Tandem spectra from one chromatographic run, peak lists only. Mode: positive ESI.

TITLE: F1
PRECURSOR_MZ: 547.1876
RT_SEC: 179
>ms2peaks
526.993:0.07; 508.973:0.11; 465.114:0.09; 405.180:0.08; 364.995:0.08; 339.111:0.08; 338.106:0.12; 337.104:1.00
325.953:0.07; 320.149:0.07; 301.108:0.08; 287.016:0.08; 255.082:0.08; 233.978:0.08; 233.086:0.16; 232.936:0.08
211.089:0.08; 181.055:0.07; 149.094:0.07; 137.062:0.13; 129.026:0.09; 120.078:0.07

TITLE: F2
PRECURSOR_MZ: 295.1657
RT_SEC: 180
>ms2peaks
295.164:1.00; 293.178:0.09; 293.132:0.07; 277.153:0.31; 257.250:0.06; 251.240:0.05; 247.956:0.05; 238.224:0.05
233.083:0.07; 226.023:0.05; 215.103:0.05; 200.003:0.05; 181.162:0.05; 181.057:0.05; 175.077:0.05; 160.079:0.05
139.048:0.07; 123.965:0.05; 121.038:0.12; 117.090:0.05; 111.017:0.06; 97.990:0.05

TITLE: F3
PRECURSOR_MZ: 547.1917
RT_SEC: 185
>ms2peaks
526.991:0.11; 498.072:0.07; 477.581:0.08; 470.986:0.07; 426.133:0.07; 344.139:0.08; 338.107:0.24; 337.102:1.00
336.133:0.07; 335.197:0.07; 308.142:0.07; 261.113:0.07; 258.159:0.08; 233.083:0.27; 233.033:0.07; 228.917:0.07
216.125:0.07; 185.074:0.07; 181.052:0.07; 161.984:0.07; 138.128:0.07; 103.025:0.08

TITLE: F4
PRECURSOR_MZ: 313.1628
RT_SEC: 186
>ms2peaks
313.162:1.00; 311.218:0.04; 311.178:0.07; 295.195:0.04; 295.049:0.05; 279.131:0.07; 211.205:0.04; 211.072:0.05
190.109:0.04; 173.088:0.05; 153.088:0.04; 150.069:0.04; 149.059:0.41; 141.095:0.06; 139.048:0.04; 133.064:0.08
132.977:0.04; 128.990:0.04; 106.040:0.04; 105.067:0.04; 105.031:0.13; 99.038:0.04

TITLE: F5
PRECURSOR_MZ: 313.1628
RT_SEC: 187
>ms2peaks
313.160:1.00; 310.023:0.05; 297.208:0.05; 295.137:0.05; 267.140:0.05; 255.051:0.05; 231.079:0.05; 231.052:0.06
213.049:0.05; 192.071:0.06; 182.124:0.05; 167.111:0.05; 166.125:0.05; 155.109:0.05; 153.126:0.05; 153.088:0.05
150.067:0.05; 149.060:0.58; 129.028:0.05; 125.017:0.06; 105.034:0.15; 97.065:0.05

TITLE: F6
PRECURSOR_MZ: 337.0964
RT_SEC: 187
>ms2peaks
335.189:1.00; 311.193:0.42; 302.168:0.40; 293.180:0.42; 277.138:0.52; 254.096:0.48; 251.122:0.44; 249.034:0.42
248.081:0.46; 246.998:0.50; 246.105:0.42; 243.976:0.46; 243.139:0.48; 233.084:0.38; 229.218:0.38; 207.012:0.38
204.011:0.48; 165.096:0.38; 148.006:0.38; 135.085:0.40; 118.062:0.42; 91.051:0.50

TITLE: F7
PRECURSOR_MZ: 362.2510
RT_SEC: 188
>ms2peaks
326.230:0.19; 313.108:0.07; 308.225:0.13; 281.221:0.08; 270.050:0.08; 267.052:0.08; 258.095:0.09; 251.202:0.13
243.098:0.07; 233.084:0.07; 167.072:0.07; 164.081:0.08; 163.076:1.00; 157.089:0.08; 150.137:0.07; 149.099:0.07
137.057:0.07; 125.099:0.06; 123.125:0.08; 115.108:0.07; 105.032:0.32; 95.013:0.08

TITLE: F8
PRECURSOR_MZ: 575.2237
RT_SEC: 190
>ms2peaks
486.522:0.07; 403.117:0.07; 398.031:0.07; 394.054:0.07; 375.131:0.06; 367.153:0.11; 367.095:0.07; 366.140:0.18
365.945:0.07; 365.136:1.00; 337.104:0.07; 319.196:0.08; 288.064:0.07; 257.084:0.08; 234.083:0.07; 233.079:0.09
223.027:0.07; 197.998:0.07; 181.979:0.07; 177.106:0.08; 176.036:0.08; 135.078:0.06

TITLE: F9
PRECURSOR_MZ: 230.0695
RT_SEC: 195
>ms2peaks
230.071:0.31; 213.097:0.06; 212.100:0.15; 211.204:0.05; 211.094:1.00; 207.053:0.05; 195.142:0.05; 191.183:0.06
189.074:0.05; 186.967:0.05; 179.000:0.05; 160.985:0.05; 151.068:0.05; 150.065:0.18; 149.060:0.94; 107.097:0.06
106.084:0.06; 106.040:0.06; 105.033:0.17; 100.956:0.06; 96.988:0.07; 91.051:0.06

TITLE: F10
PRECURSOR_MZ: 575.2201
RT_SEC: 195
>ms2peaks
534.496:0.08; 469.223:0.06; 463.159:0.07; 451.079:0.07; 447.080:0.08; 382.045:0.06; 367.133:0.06; 366.138:0.21
365.135:1.00; 363.033:0.06; 291.113:0.06; 287.050:0.07; 261.103:0.09; 249.046:0.06; 243.976:0.06; 233.079:0.10
197.020:0.06; 179.002:0.09; 164.045:0.07; 163.834:0.07; 151.040:0.07; 125.059:0.06

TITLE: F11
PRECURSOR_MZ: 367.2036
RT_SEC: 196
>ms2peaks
367.206:0.09; 365.184:0.16; 365.134:1.00; 349.055:0.05; 329.130:0.06; 294.782:0.05; 282.135:0.04; 253.101:0.04
252.125:0.05; 251.126:0.07; 248.908:0.05; 237.112:0.05; 195.124:0.05; 172.132:0.06; 166.076:0.04; 161.130:0.04
133.096:0.06

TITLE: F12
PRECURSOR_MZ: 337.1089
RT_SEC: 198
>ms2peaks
337.105:1.00; 335.185:0.22; 335.088:0.05; 334.727:0.05; 323.066:0.05; 296.163:0.05; 291.178:0.05; 281.124:0.05
250.042:0.05; 249.134:0.05; 242.086:0.05; 239.066:0.05; 223.092:0.05; 222.078:0.06; 199.074:0.06; 179.075:0.04
176.070:0.05; 151.055:0.06; 131.090:0.06; 115.057:0.05; 110.036:0.05; 107.084:0.05

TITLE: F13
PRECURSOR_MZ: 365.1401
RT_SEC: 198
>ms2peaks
365.136:1.00; 341.087:0.04; 332.182:0.05; 331.208:0.05; 308.020:0.04; 299.027:0.05; 297.166:0.04; 273.186:0.04
252.125:0.05; 251.122:0.07; 243.877:0.06; 243.114:0.05; 237.213:0.05; 215.973:0.05; 207.940:0.04; 170.075:0.04
161.021:0.05; 159.124:0.06; 136.074:0.05; 122.110:0.05; 105.032:0.04; 95.085:0.04

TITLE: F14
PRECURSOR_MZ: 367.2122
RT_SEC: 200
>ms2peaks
367.209:0.19; 365.193:0.20; 365.135:1.00; 365.086:0.07; 289.135:0.05; 280.108:0.06; 279.171:0.05; 278.099:0.07
251.123:0.09; 249.159:0.06; 243.093:0.10; 241.087:0.05; 239.128:0.05; 235.080:0.06; 223.100:0.06; 211.126:0.06
195.043:0.06; 187.013:0.05; 154.985:0.05; 143.119:0.07; 109.069:0.05; 107.045:0.05

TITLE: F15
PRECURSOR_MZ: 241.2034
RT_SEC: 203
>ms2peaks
241.202:1.00; 224.100:0.07; 219.102:0.07; 209.152:0.09; 207.140:0.06; 205.203:0.06; 205.080:0.05; 201.113:0.09
191.150:0.06; 183.172:0.05; 170.028:0.06; 166.089:0.06; 151.082:0.06; 146.967:0.05; 140.141:0.05; 133.107:0.09
127.082:0.05; 123.118:0.09; 106.034:0.06; 105.073:0.06; 105.034:0.10; 95.085:0.06

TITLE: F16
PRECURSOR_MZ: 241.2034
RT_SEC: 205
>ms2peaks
241.204:1.00; 239.079:0.08; 226.154:0.08; 223.208:0.12; 223.165:0.08; 222.162:0.08; 217.073:0.08; 209.158:0.11
207.135:0.07; 205.200:0.07; 202.115:0.07; 201.195:0.08; 198.154:0.09; 190.044:0.08; 177.074:0.08; 163.072:0.10
149.132:0.12; 143.048:0.08; 127.075:0.08; 123.122:0.07; 111.078:0.10; 95.083:0.08

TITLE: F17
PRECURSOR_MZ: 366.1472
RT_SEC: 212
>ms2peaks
364.225:0.64; 364.175:0.84; 339.122:0.84; 333.195:0.74; 324.125:0.61; 321.185:0.64; 317.125:0.81; 309.225:0.68
309.173:1.00; 305.148:0.68; 251.172:0.90; 227.121:0.94; 224.132:0.61; 223.132:0.61; 191.144:0.71; 181.121:0.68
166.084:0.68; 165.984:0.64; 163.071:0.64; 135.002:0.61; 130.056:0.77; 123.046:0.61

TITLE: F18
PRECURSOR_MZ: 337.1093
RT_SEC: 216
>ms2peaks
337.105:1.00; 335.182:0.09; 335.066:0.03; 312.099:0.03; 307.063:0.03; 303.166:0.06; 297.197:0.03; 297.116:0.03
266.815:0.03; 265.139:0.03; 249.103:0.04; 244.104:0.03; 235.065:0.03; 220.072:0.03; 210.099:0.04; 205.094:0.03
197.067:0.03; 195.096:0.03; 195.043:0.04; 186.073:0.04; 176.080:0.03; 137.022:0.04

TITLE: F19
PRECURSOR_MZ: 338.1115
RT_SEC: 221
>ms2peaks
338.109:1.00; 321.190:0.17; 311.190:0.13; 293.043:0.16; 266.101:0.17; 253.123:0.19; 253.085:0.16; 235.159:0.16
230.949:0.22; 229.007:0.17; 217.196:0.15; 205.051:0.16; 184.090:0.19; 181.159:0.16; 165.091:0.15; 145.036:0.16
141.092:0.15; 137.097:0.19; 137.062:0.19; 133.098:0.16; 119.084:0.18; 103.057:0.14

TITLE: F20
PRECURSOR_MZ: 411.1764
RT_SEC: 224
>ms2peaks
411.172:0.07; 409.251:0.05; 377.206:0.05; 373.139:0.04; 311.116:0.05; 279.161:0.04; 274.107:0.06; 229.049:0.05
223.079:0.10; 218.084:0.18; 217.083:1.00; 203.097:0.04; 197.008:0.04; 195.107:0.04; 184.074:0.04; 165.989:0.04
161.036:0.06; 150.074:0.05; 142.084:0.05; 137.057:0.04; 129.064:0.05; 105.071:0.04

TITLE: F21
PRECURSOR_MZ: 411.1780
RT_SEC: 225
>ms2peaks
409.159:0.06; 387.216:0.07; 379.267:0.07; 347.010:0.06; 327.167:0.06; 314.027:0.06; 311.927:0.07; 311.115:0.09
231.079:0.09; 227.115:0.09; 220.092:0.06; 218.084:0.30; 217.083:1.00; 179.045:0.06; 175.042:0.06; 170.093:0.06
149.130:0.09; 143.107:0.09; 135.078:0.07; 130.998:0.09; 117.068:0.07; 114.092:0.06

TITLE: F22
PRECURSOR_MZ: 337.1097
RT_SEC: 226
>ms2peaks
335.262:0.13; 335.212:0.34; 335.181:1.00; 333.078:0.21; 317.216:0.19; 314.057:0.20; 295.035:0.18; 247.105:0.27
241.127:0.23; 235.174:0.18; 235.150:0.18; 222.079:0.16; 206.120:0.19; 206.041:0.23; 196.100:0.19; 156.076:0.24
145.026:0.21; 141.050:0.19; 139.047:0.21; 131.087:0.27

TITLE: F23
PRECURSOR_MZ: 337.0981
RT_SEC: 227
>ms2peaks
335.219:0.38; 335.182:1.00; 335.139:0.31; 331.230:0.16; 314.062:0.16; 306.211:0.18; 299.302:0.20; 295.083:0.21
294.021:0.24; 286.117:0.18; 265.988:0.15; 257.250:0.18; 222.076:0.18; 217.103:0.20; 202.107:0.16; 197.013:0.34
139.071:0.15; 135.081:0.18; 131.087:0.21; 116.999:0.19; 111.021:0.21; 105.034:0.17

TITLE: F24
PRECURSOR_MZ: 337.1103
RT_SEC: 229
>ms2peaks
337.105:1.00; 335.181:0.14; 335.134:0.04; 319.175:0.05; 312.036:0.04; 311.176:0.05; 296.043:0.04; 267.049:0.05
259.141:0.05; 239.102:0.06; 233.157:0.05; 223.133:0.04; 223.082:0.05; 221.964:0.05; 215.071:0.05; 191.040:0.04
183.802:0.06; 181.121:0.04; 167.075:0.06; 130.069:0.05; 125.991:0.05; 105.030:0.04

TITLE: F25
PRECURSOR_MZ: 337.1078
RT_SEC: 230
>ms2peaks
337.104:1.00; 335.214:0.06; 335.178:0.11; 330.178:0.04; 297.139:0.04; 297.060:0.04; 291.066:0.04; 279.061:0.05
277.151:0.05; 265.855:0.04; 247.127:0.04; 226.184:0.04; 203.177:0.05; 191.155:0.05; 190.002:0.05; 167.064:0.04
165.066:0.05; 162.050:0.04; 160.992:0.07; 156.111:0.04; 153.100:0.05; 123.046:0.05

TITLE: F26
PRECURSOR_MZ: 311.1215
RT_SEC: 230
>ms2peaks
311.121:0.36; 309.163:0.20; 292.173:0.07; 287.117:0.07; 287.083:0.06; 277.169:0.06; 275.215:0.06; 270.070:0.07
269.133:0.06; 269.074:0.16; 232.085:0.30; 224.081:0.07; 223.079:1.00; 215.021:0.13; 214.072:0.12; 193.007:0.06
187.067:0.06; 178.998:0.09; 171.101:0.07; 160.990:0.15; 151.106:0.06; 105.031:0.21

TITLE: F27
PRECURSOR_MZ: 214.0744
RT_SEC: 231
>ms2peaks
212.202:0.51; 204.056:0.29; 197.114:0.25; 195.100:0.75; 182.062:0.27; 178.093:0.29; 177.169:0.24; 177.090:0.27
165.053:0.33; 160.988:0.29; 137.097:0.29; 136.125:0.29; 126.044:0.29; 123.042:0.77; 120.089:0.28; 119.086:0.23
106.037:0.90; 105.033:1.00

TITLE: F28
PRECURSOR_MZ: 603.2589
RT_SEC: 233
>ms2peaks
586.038:0.07; 580.678:0.07; 577.544:0.09; 564.411:0.07; 534.197:0.07; 484.721:0.07; 409.164:0.07; 366.138:0.33
365.191:0.16; 365.137:1.00; 363.223:0.07; 349.162:0.07; 303.165:0.07; 289.142:0.12; 277.002:0.14; 275.083:0.06
263.125:0.06; 261.110:0.49; 227.127:0.07; 221.099:0.10; 219.058:0.07; 114.103:0.06

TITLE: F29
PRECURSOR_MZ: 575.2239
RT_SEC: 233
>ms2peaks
573.273:0.16; 441.104:0.08; 429.044:0.09; 390.144:0.07; 365.137:0.14; 358.095:0.08; 356.209:0.07; 356.141:0.07
349.066:0.11; 344.138:0.08; 339.103:0.07; 338.106:0.21; 337.104:1.00; 336.111:0.07; 332.070:0.07; 319.008:0.09
293.173:0.08; 262.109:0.14; 261.109:0.34; 241.149:0.10; 217.994:0.07; 177.087:0.08

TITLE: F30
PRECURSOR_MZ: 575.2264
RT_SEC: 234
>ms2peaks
476.239:0.06; 456.675:0.07; 446.710:0.05; 433.268:0.05; 431.168:0.06; 365.129:0.07; 358.089:0.11; 340.070:0.11
338.109:0.23; 337.104:1.00; 336.184:0.06; 319.075:0.05; 313.108:0.05; 311.060:0.05; 303.157:0.05; 290.140:0.05
262.117:0.05; 261.109:0.39; 247.045:0.05; 199.006:0.05; 181.108:0.06; 142.093:0.08

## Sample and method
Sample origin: Homo sapiens
Instrument: maXis
Sample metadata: material: skin swab
Study: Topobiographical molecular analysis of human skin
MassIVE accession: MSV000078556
